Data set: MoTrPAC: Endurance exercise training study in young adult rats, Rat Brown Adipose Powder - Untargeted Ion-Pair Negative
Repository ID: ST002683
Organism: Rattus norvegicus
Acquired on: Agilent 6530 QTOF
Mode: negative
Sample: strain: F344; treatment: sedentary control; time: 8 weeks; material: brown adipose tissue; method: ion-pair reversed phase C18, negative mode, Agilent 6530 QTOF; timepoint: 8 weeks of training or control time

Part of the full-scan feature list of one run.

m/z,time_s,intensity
59.013,835,2.3e4
367.212,835,1.9e4
470.262,836,1.6e4
982.958,841,1.6e4
326.182,845,1.0e5
470.239,849,2.0e4
501.277,853,7.4e4
564.271,853,2.4e4
564.267,854,2.2e4
295.214,858,1.6e4
529.330,863,4.9e4
350.110,863,2.5e4
265.137,864,2.5e5
503.295,866,1.6e4
297.141,868,3.8e5
561.335,868,4.9e4
382.115,868,3.6e4
467.089,868,2.4e4
354.211,868,2.3e4
552.063,868,2.0e4
637.037,868,1.8e4
387.170,869,3.2e4
431.195,871,3.5e4
475.219,872,3.3e4
205.152,872,2.1e4
519.244,873,2.2e4
661.255,876,5.5e4
529.315,876,1.8e4
982.965,877,5.2e5
979.990,877,2.0e5
279.156,878,7.8e4
481.113,878,3.1e4
496.278,878,2.2e4
566.088,878,2.0e4
397.138,878,1.6e4
311.162,879,9.2e5
301.159,879,4.4e4
576.363,879,3.7e4
361.179,880,3.9e4
421.219,881,3.9e5
353.194,881,4.2e4
506.195,881,2.2e4
575.361,882,1.2e5
396.137,882,7.5e4
199.167,882,5.3e4
623.331,882,2.6e4
645.313,882,2.3e4
397.220,883,2.3e4
529.287,884,2.0e4
643.278,885,1.6e4
619.281,886,8.9e5
326.181,886,1.2e5
704.256,886,1.0e5
789.233,886,3.5e4
701.284,886,2.1e4
874.209,886,1.8e4
597.292,888,1.5e4
982.991,889,2.9e4
544.271,889,2.5e4
323.189,890,2.9e4
531.272,890,2.3e4
410.237,890,1.8e4
325.185,891,6.9e5
450.262,891,7.6e4
386.237,891,6.4e4
520.268,891,5.9e4
555.304,891,4.0e4
585.256,891,2.5e4
663.293,891,2.3e4
500.278,892,1.6e5
293.179,892,1.1e5
589.389,892,7.5e4
653.301,892,4.2e4
410.162,892,3.8e4
552.331,892,2.2e4
603.349,892,2.2e4
225.186,892,1.9e4
557.384,892,1.8e4
507.273,893,1.2e5
476.278,893,8.3e4
581.321,894,2.1e5
578.346,894,1.2e5
844.516,894,2.5e4
666.298,894,2.1e4
531.347,894,1.8e4
561.256,894,1.5e4
367.216,895,1.7e4
524.278,896,8.6e4
621.305,897,7.8e4
629.321,897,6.4e4
626.346,897,3.5e4
548.319,898,2.8e4
279.233,898,1.8e4
868.516,898,1.8e4
483.272,898,1.7e4
605.321,899,3.1e5
500.278,899,3.1e5
602.346,899,2.5e5
585.256,899,3.3e4
1043.610,899,2.7e4
690.298,899,2.5e4
1148.653,899,1.7e4
571.290,900,9.3e5
656.267,900,4.6e4
718.417,900,2.8e4
1114.620,900,2.3e4
653.292,900,1.9e4
1090.621,901,3.9e4
1124.652,901,2.4e4
1019.610,901,2.3e4
948.371,901,1.8e4
557.362,901,1.6e4
578.347,902,5.1e5
476.278,902,1.9e5
995.610,902,3.4e4
660.349,902,1.9e4
1097.678,902,1.7e4
561.256,902,1.7e4
581.322,903,6.0e5
1100.653,903,6.9e4
666.298,903,4.3e4
146.966,903,3.5e4
271.228,903,2.3e4
663.324,903,2.0e4
1185.630,903,1.7e4
758.423,903,1.6e4
362.237,904,1.0e5
509.289,904,8.2e4
496.267,904,2.0e4
751.276,904,1.5e4
698.288,905,7.2e5
695.313,905,5.0e5
339.200,905,1.9e5
337.205,905,4.1e4
1028.337,905,4.0e4
251.201,905,2.1e4
603.404,905,1.7e4
1116.636,905,1.6e4
554.303,908,1.6e5
509.289,911,1.6e5
339.200,911,1.3e5
311.169,911,3.4e4
594.268,911,2.0e4
301.218,914,1.2e5
524.319,914,7.0e4
607.337,914,4.3e4
255.233,914,3.6e4
604.362,914,2.3e4
546.302,914,2.2e4
563.272,914,2.1e4
425.258,914,1.7e4
527.337,914,1.5e4
583.337,915,1.5e5
478.294,915,1.4e5
580.362,915,8.4e4
544.328,915,2.6e4
585.306,915,2.2e4
668.314,915,1.7e4
59.014,915,1.5e4
973.627,916,1.7e4
1078.670,916,1.6e4
537.256,917,2.6e4
643.314,917,1.9e4
362.195,917,1.6e4
452.279,918,3.7e5
277.217,918,2.6e5
947.611,918,9.3e4
772.550,918,8.4e4
554.347,919,1.3e6
557.322,919,1.1e6
1052.654,919,2.6e5
722.534,919,1.8e5
1049.679,919,1.0e5
636.349,919,3.9e4
639.324,919,3.3e4
227.202,920,7.3e5
455.410,920,4.8e4
1137.631,920,3.5e4
309.204,920,3.2e4
312.178,920,3.1e4
409.236,920,2.2e4
472.232,920,1.5e4
642.299,921,5.1e4
146.966,921,4.1e4
351.220,921,1.7e4
619.318,922,3.6e4
550.334,922,2.8e4
281.248,922,2.2e4
727.276,922,1.5e4
599.320,923,1.5e5
973.626,923,6.3e4
321.211,923,2.2e4
485.283,923,1.8e4
1058.603,923,1.6e4
478.295,924,8.8e5
563.272,924,8.7e4
957.594,924,4.7e4
560.298,924,3.5e4
648.249,924,2.4e4
580.362,925,2.4e5
999.641,925,6.1e4
528.309,925,2.5e4
1078.669,925,2.1e4
1030.352,925,1.5e4
1084.619,925,1.5e4
583.337,926,3.1e5
1104.684,926,1.6e4
253.218,927,8.3e5
507.442,927,5.2e4
335.221,927,4.1e4
774.565,927,4.1e4
338.195,927,3.9e4
668.314,927,3.1e4
748.550,927,2.0e4
529.424,927,1.6e4
848.581,928,3.4e4
603.439,928,1.8e4
395.248,928,1.7e4
327.234,929,9.3e5
412.211,929,5.2e4
409.236,929,3.2e4
655.473,929,3.1e4
677.455,929,2.2e4
822.567,929,2.0e4
1120.668,930,1.5e4
769.275,931,4.4e4
1094.652,931,1.9e4
439.274,931,1.5e4
599.321,932,3.6e6
684.298,932,2.0e5
681.324,932,6.6e4
436.283,933,1.4e5
854.253,934,2.2e4
925.541,934,2.1e4
521.261,934,1.5e4
303.233,935,2.4e6
388.211,935,1.3e5
607.473,935,1.2e5
629.455,935,9.0e4
385.236,935,7.0e4
798.565,935,1.5e4
473.282,936,5.5e4
541.326,936,2.2e4
623.416,936,1.6e4
524.299,937,1.4e5
609.277,937,2.2e4
390.268,938,8.7e4
605.454,938,2.6e4
462.299,939,1.4e5
511.304,939,5.0e4
571.337,939,4.2e4
547.277,939,2.4e4
568.362,939,2.1e4
632.256,939,1.5e4
279.233,940,5.1e6
559.473,940,3.1e5
581.456,940,1.8e5
361.236,940,1.3e5
595.319,940,4.2e4
663.458,940,2.5e4
788.581,940,2.4e4
883.678,940,1.8e4
443.239,940,1.6e4
241.217,940,1.6e4
364.210,941,1.5e5
299.259,941,7.0e4
446.213,941,1.8e4
631.470,944,1.7e4
329.249,945,6.3e5
480.310,945,5.1e4
414.226,945,3.6e4
411.251,945,2.8e4
852.612,946,2.9e4
621.334,946,2.7e4
543.342,946,1.7e4
585.353,947,3.7e5
582.378,947,1.9e5
670.330,947,5.3e4
755.307,947,3.6e4
1108.716,947,2.1e4
267.233,948,6.9e4
840.285,948,3.1e4
925.262,948,1.9e4
952.403,950,2.2e4
59.014,951,1.9e4
602.349,952,1.6e4
305.249,955,4.4e5
552.350,955,3.1e4
390.226,955,3.0e4
387.251,955,2.2e4
1032.368,955,1.7e4
650.264,956,2.5e4
735.242,956,1.7e4
283.264,956,1.6e4
565.287,957,6.6e4
828.611,957,3.1e4
1088.650,957,1.9e4
961.627,957,1.5e4
480.310,958,6.2e5
1003.673,958,1.0e5
562.313,958,2.5e4
664.381,959,6.9e4
667.355,959,5.0e4
568.362,959,1.7e4
582.378,960,2.1e6
585.353,960,1.6e6
1108.717,960,2.7e5
1105.742,960,1.4e5
508.341,960,2.6e4
355.264,961,3.3e4
1193.693,961,3.1e4
778.598,963,6.4e5
863.575,963,2.3e4
255.233,964,6.0e6
511.473,964,5.4e5
533.455,964,1.4e5
337.236,964,1.4e5
860.599,964,5.1e4
340.210,965,1.1e5
615.458,965,1.9e4
670.329,967,5.5e4
146.966,968,4.4e4
840.285,968,3.4e4
755.307,968,3.0e4
537.489,969,3.8e4
925.263,969,2.4e4
1010.240,969,1.9e4
559.471,969,1.7e4
854.628,970,2.4e4
416.242,970,2.0e4
331.265,971,5.1e5
804.613,971,9.9e4
635.502,971,5.5e4
413.267,971,1.7e4
281.249,972,6.5e6
563.505,972,5.8e5
585.487,972,2.0e5
366.226,972,1.6e5
363.252,972,1.6e5
667.489,972,2.9e4
445.255,972,1.6e4
670.464,972,1.5e4
448.229,973,1.7e4
464.315,977,1.2e5
549.293,977,2.1e4
269.249,980,6.8e4
623.350,984,2.1e4
445.368,984,1.6e4
307.264,986,3.9e5
599.368,986,2.8e4
392.242,986,2.4e4
470.261,986,2.3e4
389.267,986,2.2e4
269.249,991,1.5e5
978.595,991,4.7e4
915.599,991,2.6e4
295.264,999,6.1e4
766.562,1004,1.5e4
417.322,1004,1.5e4
327.196,1007,2.2e4
333.280,1008,2.4e4
614.355,1009,8.6e4
551.359,1009,5.9e4
636.336,1009,1.7e4
283.264,1010,8.6e4
326.193,1012,1.5e5
765.559,1013,5.4e4
61.989,1014,3.4e5
124.984,1014,1.0e5
849.534,1015,3.1e4
640.371,1015,1.8e4
613.383,1015,1.5e4
764.556,1016,1.2e5
730.621,1016,7.6e4
667.625,1016,3.1e4
762.540,1016,2.8e4
727.645,1016,2.2e4
761.581,1017,5.3e4
934.511,1018,1.8e4
923.506,1020,1.6e4
368.242,1021,1.4e5
463.288,1021,2.8e4
450.245,1021,2.2e4
985.831,1021,2.1e4
895.770,1021,1.5e4
283.264,1022,5.2e6
567.536,1022,4.4e5
589.517,1022,1.7e5
365.267,1022,1.5e5
671.520,1022,3.5e4
951.896,1022,3.3e4
447.270,1022,1.7e4
790.588,1027,1.7e4
923.507,1034,4.4e4
463.290,1037,2.1e4
606.380,1037,1.5e4
472.347,1041,1.5e4
297.280,1044,4.2e4
335.296,1047,1.5e4
982.992,1050,2.8e4
